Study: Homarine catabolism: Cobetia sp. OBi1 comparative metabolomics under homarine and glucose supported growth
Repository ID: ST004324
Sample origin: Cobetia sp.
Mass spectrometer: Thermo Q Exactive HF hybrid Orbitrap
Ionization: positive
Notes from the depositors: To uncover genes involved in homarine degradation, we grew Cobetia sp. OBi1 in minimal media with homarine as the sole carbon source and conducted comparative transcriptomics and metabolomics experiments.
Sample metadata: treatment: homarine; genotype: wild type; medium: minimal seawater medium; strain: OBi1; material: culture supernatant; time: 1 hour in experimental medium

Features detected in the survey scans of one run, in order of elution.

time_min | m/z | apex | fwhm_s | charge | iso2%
9.09 | 213.036 | 2.8e4 | 11 | - | -
9.09 | 219.145 | 2.5e4 | 7 | - | -
9.09 | 78.046 | 2.2e4 | 12 | - | -
9.09 | 140.144 | 2.2e4 | 24 | - | -
9.09 | 372.089 | 2.1e4 | 7 | - | -
9.09 | 135.044 | 2.0e4 | 16 | - | -
9.11 | 168.066 | 5.1e4 | 20 | - | -
9.11 | 257.153 | 2.6e4 | 24 | - | -
9.13 | 227.381 | 2.7e4 | 15 | - | -
9.13 | 203.111 | 2.4e4 | 14 | - | -
9.13 | 123.081 | 2.0e4 | 13 | - | -
9.14 | 189.124 | 2.1e4 | 21 | - | -
9.16 | 173.092 | 1.5e5 | 13 | - | -
9.16 | 226.071 | 3.5e4 | 9 | - | -
9.16 | 226.108 | 2.9e4 | 54 | - | -
9.16 | 130.062 | 2.3e4 | 9 | - | -
9.16 | 183.010 | 2.0e4 | 16 | - | -
9.16 | 158.081 | 2.0e4 | 14 | - | -
9.16 | 159.113 | 1.9e4 | 12 | - | -
9.16 | 371.327 | 1.9e4 | 22 | - | -
9.17 | 338.057 | 2.2e4 | 12 | - | -
9.17 | 75.094 | 1.9e4 | 10 | - | -
9.19 | 114.559 | 2.6e4 | 8 | - | -
9.19 | 244.264 | 2.3e4 | 53 | - | -
9.20 | 202.108 | 2.1e5 | 17 | - | -
9.20 | 112.051 | 5.1e4 | 71 | - | -
9.20 | 216.096 | 4.1e4 | 26 | - | -
9.20 | 120.056 | 2.9e4 | 20 | - | -
9.20 | 208.935 | 2.7e4 | 34 | - | -
9.20 | 152.071 | 2.5e4 | 22 | - | -
9.22 | 60.058 | 1.4e5 | 12 | - | -
9.22 | 129.041 | 2.5e4 | 10 | - | -
9.22 | 147.055 | 1.9e4 | 9 | - | -
9.23 | 94.046 | 2.2e5 | 20 | - | -
9.23 | 163.072 | 3.5e4 | 20 | - | -
9.23 | 299.155 | 2.8e4 | 21 | - | -
9.23 | 85.052 | 2.3e4 | 8 | - | -
9.23 | 680.481 | 2.2e4 | 17 | - | -
9.23 | 219.013 | 2.1e4 | 10 | - | -
9.23 | 247.166 | 1.9e4 | 21 | - | -
9.25 | 182.045 | 7.3e4 | 13 | - | -
9.25 | 143.068 | 5.5e4 | 13 | - | -
9.25 | 197.031 | 4.5e4 | 11 | - | -
9.25 | 94.547 | 2.5e4 | 20 | - | -
9.25 | 536.166 | 1.9e4 | 17 | - | -
9.26 | 196.061 | 5.2e4 | 9 | - | -
9.26 | 145.986 | 1.9e4 | 10 | - | -
9.28 | 245.186 | 5.4e4 | 15 | - | -
9.28 | 123.081 | 2.3e4 | 69 | - | -
9.30 | 96.081 | 1.0e5 | 34 | - | -
9.30 | 143.155 | 6.2e4 | 59 | - | -
9.30 | 246.243 | 2.0e4 | 15 | - | -
9.31 | 348.134 | 3.1e4 | 9 | - | -
9.31 | 138.103 | 2.2e4 | 54 | - | -
9.31 | 84.081 | 2.0e4 | 20 | - | -
9.33 | 291.965 | 1.9e4 | 11 | - | -
9.34 | 275.992 | 9.3e4 | 15 | - | -
9.34 | 105.045 | 5.1e4 | 21 | - | -
9.34 | 343.154 | 2.7e4 | 15 | - | -
9.34 | 147.056 | 2.1e4 | 10 | - | -
9.34 | 129.077 | 2.0e4 | 11 | - | -
9.36 | 158.154 | 1.5e5 | 49 | - | -
9.36 | 377.077 | 6.9e4 | 13 | - | -
9.36 | 115.051 | 4.4e4 | 20 | - | -
9.36 | 288.290 | 3.5e4 | 16 | - | -
9.36 | 335.016 | 2.8e4 | 11 | - | -
9.36 | 157.097 | 2.7e4 | 8 | - | -
9.36 | 336.052 | 2.6e4 | 19 | - | -
9.36 | 213.045 | 2.2e4 | 12 | - | -
9.38 | 97.077 | 1.8e5 | 11 | - | -
9.38 | 114.559 | 2.8e4 | 9 | - | -
9.38 | 159.149 | 2.3e4 | 24 | - | -
9.38 | 416.216 | 2.3e4 | 17 | - | -
9.38 | 108.045 | 2.2e4 | 8 | - | -
9.38 | 357.099 | 2.1e4 | 17 | - | -
9.39 | 167.155 | 7.4e4 | 111 | - | -
9.39 | 244.118 | 5.5e4 | 18 | - | -
9.39 | 149.060 | 2.4e4 | 7 | - | -
9.39 | 211.170 | 2.1e4 | 31 | - | -
9.39 | 179.064 | 1.9e4 | 23 | - | -
9.41 | 211.049 | 5.0e4 | 11 | - | -
9.41 | 136.087 | 2.7e4 | 79 | - | -
9.41 | 140.107 | 2.6e4 | 8 | - | -
9.42 | 95.050 | 5.3e4 | 103 | - | -
9.42 | 227.377 | 3.0e4 | 65 | - | -
9.42 | 231.044 | 2.9e4 | 24 | - | -
9.42 | 313.997 | 2.8e4 | 59 | - | -
9.42 | 150.103 | 2.7e4 | 22 | - | -
9.42 | 131.045 | 2.6e4 | 11 | - | -
9.42 | 146.081 | 2.1e4 | 19 | - | -
9.42 | 181.998 | 1.9e4 | 12 | - | -
9.44 | 680.481 | 2.1e4 | 9 | - | -
9.45 | 218.139 | 4.5e4 | 15 | - | -
9.45 | 68.050 | 2.5e4 | 30 | - | -
9.45 | 231.077 | 2.3e4 | 14 | - | -
9.45 | 183.102 | 2.2e4 | 4 | - | -
9.45 | 187.087 | 2.1e4 | 34 | - | -
9.45 | 87.064 | 1.9e4 | 12 | - | -
9.47 | 60.058 | 1.5e5 | 9 | - | -
9.47 | 144.079 | 9.4e4 | 12 | - | -
9.47 | 161.096 | 4.0e4 | 154 | - | -
9.47 | 273.254 | 3.0e4 | 29 | - | -
9.47 | 371.092 | 2.6e4 | 13 | - | -
9.47 | 174.113 | 2.4e4 | 20 | - | -
9.47 | 289.176 | 2.4e4 | 21 | - | -
9.47 | 152.057 | 2.3e4 | 26 | - | -
9.47 | 235.081 | 1.9e4 | 34 | - | -
9.48 | 94.046 | 2.0e5 | 4 | - | -
9.48 | 451.116 | 4.6e4 | 11 | - | -
9.48 | 270.149 | 4.3e4 | 89 | - | -
9.48 | 142.639 | 2.1e4 | 8 | - | -
9.50 | 132.102 | 1.3e5 | 17 | - | -
9.50 | 201.135 | 6.0e4 | 13 | - | -
9.50 | 93.058 | 3.2e4 | 27 | - | -
9.50 | 173.092 | 3.2e4 | 18 | - | -
9.51 | 398.041 | 3.5e4 | 27 | - | -
9.51 | 170.118 | 2.9e4 | 14 | - | -
9.51 | 111.040 | 2.8e4 | 44 | - | -
9.51 | 133.064 | 2.4e4 | 24 | - | -
9.51 | 294.206 | 2.0e4 | 7 | - | -
9.53 | 133.061 | 5.2e4 | 15 | - | -
9.53 | 106.053 | 3.7e4 | 14 | - | -
9.53 | 295.026 | 2.3e4 | 17 | - | -
9.53 | 122.060 | 2.3e4 | 40 | - | -
9.53 | 101.108 | 2.3e4 | 8 | - | -
9.53 | 222.950 | 2.0e4 | 18 | - | -
9.53 | 196.995 | 1.9e4 | 9 | - | -
9.54 | 75.101 | 1.8e5 | 40 | - | -
9.54 | 60.058 | 1.3e5 | 4 | - | -
9.54 | 168.077 | 2.9e4 | 14 | - | -
9.54 | 170.998 | 2.6e4 | 84 | - | -
9.54 | 221.017 | 2.1e4 | 51 | - | -
9.56 | 184.064 | 5.8e4 | 15 | - | -
9.58 | 203.103 | 7.5e4 | 17 | - | -
9.58 | 124.076 | 3.2e4 | 53 | - | -
9.58 | 135.077 | 3.0e4 | 15 | - | -
9.58 | 82.053 | 2.9e4 | 5 | - | -
9.58 | 163.098 | 2.7e4 | 99 | - | -
9.58 | 436.343 | 2.5e4 | 42 | - | -
9.58 | 148.087 | 2.5e4 | 49 | - | -
9.58 | 159.113 | 2.3e4 | 17 | - | -
9.58 | 196.061 | 2.3e4 | 6 | - | -
9.58 | 150.103 | 2.2e4 | 7 | - | -
9.58 | 104.108 | 2.2e4 | 30 | - | -
9.58 | 141.955 | 2.1e4 | 10 | - | -
9.59 | 184.058 | 3.3e4 | 9 | - | -
9.59 | 159.077 | 2.9e4 | 27 | - | -
9.59 | 212.212 | 2.4e4 | 30 | - | -
9.61 | 60.058 | 1.7e5 | 9 | 1 | -
9.61 | 185.092 | 4.5e4 | 14 | - | -
9.61 | 160.108 | 3.9e4 | 16 | - | -
9.61 | 172.097 | 2.7e4 | 47 | - | -
9.61 | 147.056 | 2.5e4 | 4 | - | -
9.61 | 151.087 | 2.3e4 | 40 | - | -
9.61 | 140.021 | 2.1e4 | 23 | - | -
9.61 | 99.092 | 1.9e4 | 32 | - | -
9.61 | 158.081 | 1.9e4 | 13 | - | -
9.62 | 219.134 | 1.4e5 | 13 | - | -
9.62 | 220.129 | 4.8e4 | 7 | - | -
9.62 | 400.175 | 3.0e4 | 9 | - | -
9.62 | 128.107 | 2.7e4 | 12 | - | -
9.62 | 536.166 | 2.1e4 | 42 | - | -
9.62 | 206.040 | 2.0e4 | 6 | - | -
9.64 | 369.135 | 2.1e4 | 17 | - | -
9.64 | 460.270 | 2.0e4 | 10 | - | -
9.64 | 289.176 | 1.9e4 | 7 | - | -
9.65 | 414.120 | 5.4e4 | 20 | - | -
9.65 | 240.054 | 2.8e4 | 10 | - | -
9.65 | 75.094 | 2.6e4 | 16 | - | -
9.65 | 198.124 | 2.3e4 | 70 | - | -
9.65 | 160.023 | 1.9e4 | 12 | - | -
9.67 | 107.050 | 1.9e5 | 11 | - | -
9.67 | 279.060 | 2.5e4 | 41 | - | -
9.67 | 140.107 | 2.0e4 | 6 | - | -
9.68 | 108.091 | 2.6e4 | 18 | - | -
9.70 | 187.144 | 1.1e5 | 28 | - | -
9.70 | 162.113 | 9.9e4 | 13 | - | -
9.70 | 166.087 | 2.3e4 | 13 | - | -
9.71 | 128.057 | 2.0e5 | 15 | - | -
9.71 | 147.040 | 4.3e4 | 10 | - | -
9.71 | 340.268 | 1.9e4 | 20 | - | -
9.73 | 146.093 | 2.5e4 | 36 | - | -
9.74 | 182.082 | 4.5e4 | 13 | - | -
9.74 | 106.052 | 2.5e4 | 31 | - | -
9.74 | 97.065 | 2.5e4 | 53 | - | -
9.76 | 223.039 | 5.8e4 | 13 | - | -
9.76 | 273.254 | 2.1e4 | 52 | - | -
9.77 | 97.992 | 1.8e5 | 82 | - | -
9.77 | 164.092 | 5.9e4 | 14 | - | -
9.77 | 240.065 | 4.7e4 | 6 | - | -
9.77 | 208.021 | 3.2e4 | 96 | - | -
9.77 | 140.037 | 2.2e4 | 11 | - | -
9.81 | 75.101 | 1.7e5 | 9 | - | -
9.81 | 245.021 | 2.9e4 | 9 | - | -
9.81 | 92.071 | 2.7e4 | 84 | - | -
9.81 | 141.066 | 2.3e4 | 12 | - | -
9.81 | 179.064 | 2.0e4 | 33 | - | -
9.82 | 112.062 | 1.0e5 | 22 | - | -
9.84 | 120.056 | 2.9e4 | 18 | - | -
9.84 | 134.097 | 2.3e4 | 15 | - | -
9.84 | 148.112 | 2.3e4 | 73 | - | -
9.85 | 234.070 | 5.7e4 | 13 | - | -
9.85 | 171.074 | 4.1e4 | 12 | - | -
9.85 | 174.011 | 4.1e4 | 17 | - | -
9.85 | 225.073 | 3.0e4 | 18 | - | -
9.85 | 189.087 | 2.0e4 | 20 | - | -
9.87 | 152.029 | 8.0e4 | 12 | - | -
9.87 | 238.108 | 3.1e4 | 15 | - | -
9.87 | 126.103 | 2.6e4 | 20 | - | -
9.87 | 343.155 | 2.4e4 | 19 | - | -
9.87 | 127.062 | 2.1e4 | 37 | - | -
9.87 | 108.045 | 1.9e4 | 15 | - | -
9.88 | 125.038 | 2.2e5 | 76 | - | -
9.88 | 102.056 | 4.9e4 | 20 | - | -
9.88 | 131.082 | 4.8e4 | 27 | - | -
9.88 | 153.091 | 2.1e4 | 31 | - | -
9.88 | 158.081 | 2.0e4 | 25 | - | -
9.90 | 111.040 | 3.7e4 | 24 | - | -
9.90 | 189.124 | 2.4e4 | 21 | - | -
9.91 | 60.058 | 1.5e5 | 5 | - | -
9.91 | 129.041 | 3.9e4 | 10 | - | -
9.93 | 102.092 | 1.6e5 | 86 | - | -
9.93 | 96.081 | 7.8e4 | 121 | - | -
9.93 | 165.991 | 6.0e4 | 79 | - | -
9.93 | 136.022 | 4.7e4 | 24 | - | -
9.93 | 75.094 | 2.2e4 | 35 | - | -
9.93 | 273.127 | 2.1e4 | 10 | - | -
9.95 | 74.061 | 1.3e5 | 597 | - | -
9.95 | 248.031 | 2.8e4 | 11 | - | -
9.95 | 294.952 | 2.1e4 | 11 | - | -
9.96 | 206.103 | 5.3e4 | 12 | - | -
9.96 | 144.081 | 2.5e4 | 21 | - | -
9.96 | 149.060 | 2.1e4 | 12 | - | -
9.98 | 75.101 | 1.8e5 | 18 | - | -
9.98 | 199.054 | 2.6e4 | 21 | - | -
9.99 | 65.027 | 2.6e4 | 50 | - | -
9.99 | 167.987 | 2.4e4 | 108 | - | -
9.99 | 285.168 | 2.0e4 | 9 | - | -
9.99 | 133.064 | 2.0e4 | 26 | - | -
10.01 | 338.057 | 2.6e4 | 17 | - | -
10.01 | 166.087 | 2.0e4 | 11 | - | -
10.01 | 251.985 | 2.0e4 | 48 | - | -
10.02 | 382.131 | 1.3e5 | 255 | - | -
10.02 | 213.087 | 1.0e5 | 13 | - | -
10.02 | 343.155 | 2.3e4 | 20 | - | -
10.02 | 194.006 | 2.1e4 | 51 | - | -
10.04 | 209.013 | 1.4e5 | 102 | - | -
10.04 | 272.970 | 7.5e4 | 290 | - | -
10.04 | 189.114 | 2.0e4 | 17 | - | -
10.04 | 227.212 | 2.0e4 | 61 | - | -
10.05 | 161.056 | 2.6e4 | 14 | - | -
10.05 | 211.011 | 2.4e4 | 69 | - | -
10.05 | 122.548 | 2.2e4 | 31 | - | -
10.07 | 141.114 | 2.2e4 | 34 | - | -
10.08 | 148.097 | 2.0e4 | 25 | - | -
10.10 | 139.988 | 1.9e5 | 118 | - | -
10.10 | 205.069 | 2.8e4 | 20 | - | -
10.10 | 181.997 | 2.6e4 | 68 | - | -
10.10 | 216.113 | 2.4e4 | 80 | - | -
10.10 | 187.087 | 2.1e4 | 36 | - | -
10.10 | 157.170 | 2.1e4 | 122 | - | -
10.10 | 210.930 | 1.9e4 | 45 | - | -
10.12 | 158.986 | 4.5e4 | 96 | - | -
10.12 | 279.996 | 2.1e4 | 29 | - | -
10.12 | 159.113 | 2.1e4 | 32 | - | -
10.13 | 183.018 | 2.2e4 | 93 | - | -
10.13 | 222.950 | 2.2e4 | 31 | - | -
10.13 | 149.082 | 2.2e4 | 54 | - | -
10.13 | 154.087 | 1.9e4 | 32 | - | -
10.13 | 160.023 | 1.9e4 | 24 | - | -
10.15 | 134.081 | 1.7e5 | 13 | - | -
10.15 | 126.103 | 2.2e4 | 6 | - | -
10.16 | 122.024 | 3.0e4 | 8 | - | -
10.16 | 234.134 | 1.9e4 | 21 | - | -
10.16 | 285.168 | 1.9e4 | 17 | - | -
10.18 | 112.040 | 1.2e5 | 8 | - | -
10.18 | 181.015 | 7.1e4 | 90 | - | -
10.18 | 164.971 | 6.9e4 | 88 | - | -
10.18 | 195.077 | 2.8e4 | 15 | - | -
10.20 | 135.056 | 1.3e5 | 16 | - | -
10.20 | 146.081 | 1.2e5 | 13 | - | -
10.20 | 194.998 | 1.0e5 | 102 | - | -
10.20 | 180.982 | 7.2e4 | 90 | - | -
10.20 | 169.002 | 5.5e4 | 90 | - | -
10.20 | 183.010 | 2.9e4 | 74 | - | -
10.20 | 196.013 | 2.5e4 | 57 | - | -
10.20 | 129.077 | 1.9e4 | 54 | - | -
10.20 | 195.088 | 1.9e4 | 8 | - | -
10.21 | 141.984 | 8.2e4 | 101 | - | -
10.21 | 128.071 | 3.7e4 | 20 | - | -
10.21 | 283.009 | 3.4e4 | 43 | - | -
10.21 | 134.072 | 2.2e4 | 115 | - | -
10.21 | 338.057 | 2.0e4 | 25 | - | -
10.21 | 128.082 | 2.0e4 | 55 | - | -
10.23 | 106.053 | 4.0e4 | 21 | - | -
10.23 | 310.045 | 2.4e4 | 33 | - | -
10.23 | 82.066 | 2.0e4 | 10 | - | -
10.23 | 120.973 | 1.9e4 | 9 | - | -
10.23 | 275.278 | 1.9e4 | 23 | - | -
10.24 | 112.040 | 1.2e5 | 7 | - | -
10.24 | 182.032 | 2.1e4 | 8 | - | -
10.26 | 214.984 | 8.7e4 | 89 | - | -
10.26 | 268.993 | 4.2e4 | 45 | - | -
10.26 | 204.124 | 2.8e4 | 20 | - | -
10.26 | 436.343 | 2.3e4 | 27 | - | -
10.27 | 220.134 | 4.7e4 | 70 | - | -
10.27 | 202.964 | 2.7e4 | 63 | - | -
10.27 | 133.063 | 1.9e4 | 18 | - | -
10.29 | 218.045 | 3.5e4 | 25 | - | -
10.29 | 181.061 | 2.9e4 | 13 | - | -
10.29 | 150.103 | 2.4e4 | 46 | - | -
10.29 | 292.971 | 2.4e4 | 34 | - | -
10.30 | 227.369 | 1.9e4 | 14 | - | -
10.32 | 178.986 | 1.8e5 | 120 | - | -
10.32 | 252.145 | 8.2e4 | 109 | - | -
10.32 | 186.953 | 6.2e4 | 101 | - | -
10.32 | 208.935 | 4.5e4 | 83 | - | -
10.32 | 166.966 | 2.9e4 | 91 | - | -
10.32 | 114.067 | 2.6e4 | 25 | - | -
10.32 | 196.995 | 1.9e4 | 34 | - | -
10.33 | 156.991 | 1.1e5 | 101 | - | -
10.33 | 290.975 | 3.9e4 | 42 | - | -
10.33 | 314.147 | 2.3e4 | 119 | - | -
10.33 | 128.107 | 2.2e4 | 51 | - | -
10.33 | 177.051 | 2.1e4 | 13 | - | -
10.35 | 200.969 | 5.6e4 | 80 | - | -
10.35 | 216.980 | 3.9e4 | 83 | - | -
10.35 | 213.160 | 2.8e4 | 168 | - | -
10.35 | 340.268 | 2.6e4 | 8 | - | -
10.35 | 355.369 | 2.1e4 | 13 | - | -
10.35 | 120.056 | 2.0e4 | 8 | - | -
10.37 | 437.044 | 2.0e4 | 6 | - | -
10.38 | 115.965 | 3.1e4 | 99 | - | -
10.38 | 210.029 | 2.7e4 | 100 | - | -
10.38 | 198.017 | 1.9e4 | 19 | - | -
10.40 | 173.129 | 3.9e4 | 38 | - | -
10.40 | 155.154 | 2.9e4 | 30 | - | -
10.40 | 120.973 | 2.2e4 | 26 | - | -
10.40 | 178.071 | 2.0e4 | 8 | - | -
10.40 | 218.937 | 2.0e4 | 16 | - | -
10.41 | 112.072 | 6.6e4 | 9 | - | -
10.41 | 177.087 | 3.3e4 | 21 | - | -
10.43 | 94.042 | 5.3e4 | 29 | - | -
10.43 | 117.103 | 2.2e4 | 82 | - | -
10.44 | 60.058 | 1.6e5 | 29 | - | -
10.44 | 346.198 | 1.1e5 | 13 | - | -
10.46 | 125.043 | 2.0e4 | 20 | - | -
10.48 | 123.081 | 2.0e4 | 16 | - | -
10.49 | 110.072 | 1.9e5 | 55 | - | -
10.49 | 203.139 | 5.1e4 | 14 | - | -
10.49 | 122.547 | 2.7e4 | 22 | - | -
10.49 | 375.913 | 2.0e4 | 19 | - | -
10.51 | 84.058 | 6.0e4 | 25 | - | -
10.51 | 106.053 | 3.6e4 | 13 | - | -
10.51 | 140.986 | 2.8e4 | 16 | - | -
10.51 | 294.952 | 2.5e4 | 32 | - | -
10.51 | 164.137 | 2.4e4 | 85 | - | -
10.51 | 210.930 | 2.0e4 | 13 | - | -
10.52 | 158.071 | 3.2e4 | 32 | - | -
10.52 | 138.066 | 2.4e4 | 19 | - | -
10.52 | 347.201 | 2.3e4 | 10 | - | -
10.54 | 242.223 | 3.1e4 | 46 | - | -
10.54 | 270.990 | 1.9e4 | 18 | - | -
10.54 | 474.894 | 1.9e4 | 15 | - | -
10.55 | 273.254 | 2.2e4 | 6 | - | -
10.55 | 144.102 | 1.9e4 | 13 | - | -
10.57 | 141.066 | 3.7e4 | 15 | - | -
10.57 | 212.212 | 2.1e4 | 40 | - | -
10.59 | 82.053 | 2.6e4 | 99 | - | -
10.59 | 133.064 | 2.2e4 | 6 | - | -
10.60 | 179.056 | 2.7e4 | 29 | - | -
10.60 | 246.243 | 2.5e4 | 106 | - | -
10.62 | 106.087 | 2.2e5 | 79 | - | -
10.62 | 120.056 | 5.1e4 | 13 | - | -
10.62 | 126.078 | 2.9e4 | 46 | - | -
10.62 | 188.948 | 2.8e4 | 57 | - | -
10.62 | 70.041 | 2.5e4 | 6 | - | -
10.62 | 158.081 | 2.3e4 | 41 | - | -
10.62 | 179.064 | 2.1e4 | 7 | - | -
10.62 | 126.103 | 2.1e4 | 37 | - | -
10.62 | 136.076 | 2.0e4 | 21 | - | -
10.63 | 80.050 | 2.0e5 | 242 | - | -
10.63 | 112.062 | 1.8e5 | 15 | - | -
10.63 | 96.056 | 6.9e4 | 12 | - | -
10.63 | 107.061 | 4.3e4 | 8 | - | -
10.63 | 225.087 | 2.7e4 | 14 | - | -
10.63 | 113.046 | 2.4e4 | 36 | - | -
10.63 | 128.057 | 2.2e4 | 11 | - | -
10.63 | 84.081 | 2.0e4 | 24 | - | -
10.63 | 140.107 | 1.9e4 | 24 | - | -
10.65 | 135.077 | 2.2e4 | 40 | - | -
10.66 | 60.058 | 1.7e5 | 13 | - | -
10.66 | 242.105 | 2.2e4 | 11 | - | -
10.66 | 149.060 | 2.2e4 | 28 | - | -
10.68 | 139.123 | 1.2e5 | 74 | - | -
10.68 | 75.094 | 2.1e4 | 13 | - | -
10.68 | 162.009 | 1.9e4 | 7 | - | -
10.69 | 132.066 | 3.5e4 | 14 | - | -
10.69 | 171.051 | 3.0e4 | 15 | - | -
10.69 | 240.104 | 2.2e4 | 8 | - | -
